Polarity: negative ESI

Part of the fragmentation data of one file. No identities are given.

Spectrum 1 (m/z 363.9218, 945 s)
TALL [>30%] at m/z 243.879 261.890.
MEDIUM [5-30%] at m/z 77.980 115.984 163.913 168.844 197.815 284.962 303.901 345.857.

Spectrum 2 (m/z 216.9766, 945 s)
TALL [>30%] at m/z 174.992.
MEDIUM [5-30%] at m/z 156.955 198.966.
SHORT [<5%] at m/z 132.982.

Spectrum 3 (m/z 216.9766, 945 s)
TALL [>30%] at m/z 174.992.
MEDIUM [5-30%] at m/z 156.955 198.966.
SHORT [<5%] at m/z 132.982.

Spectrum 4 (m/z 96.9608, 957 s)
TALL [>30%] at m/z 78.959 96.961.
MEDIUM [5-30%] at m/z 79.958.

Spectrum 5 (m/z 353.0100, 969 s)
TALL [>30%] at m/z 265.030 270.926 309.021 353.010.
MEDIUM [5-30%] at m/z 99.116 204.237 252.915 310.127 311.045 313.830.

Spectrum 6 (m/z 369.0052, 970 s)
TALL [>30%] at m/z 369.005.
MEDIUM [5-30%] at m/z 79.043 102.934 137.080 205.836 251.014 271.955 274.903 304.806 338.734.

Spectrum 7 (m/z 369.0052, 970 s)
TALL [>30%] at m/z 369.005.
MEDIUM [5-30%] at m/z 79.043 102.934 137.080 205.836 251.014 271.955 274.903 304.806 338.734.

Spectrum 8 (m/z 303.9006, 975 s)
TALL [>30%] at m/z 141.017 261.891.
MEDIUM [5-30%] at m/z 103.994 105.015 106.080 147.881 191.924 297.054.

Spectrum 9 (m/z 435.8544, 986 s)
TALL [>30%] at m/z 243.879 261.890 303.847.
MEDIUM [5-30%] at m/z 152.045 202.247 258.004 323.253 324.154 329.214.

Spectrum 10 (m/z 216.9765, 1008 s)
TALL [>30%] at m/z 174.992.
MEDIUM [5-30%] at m/z 156.955 198.966.

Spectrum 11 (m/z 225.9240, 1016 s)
TALL [>30%] at m/z 81.049 149.033 151.086 151.153 179.895 183.913 207.913.

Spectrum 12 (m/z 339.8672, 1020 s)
TALL [>30%] at m/z 252.020 261.890.
MEDIUM [5-30%] at m/z 116.998 160.945 167.000 243.880 267.241 303.846 304.233 327.186.
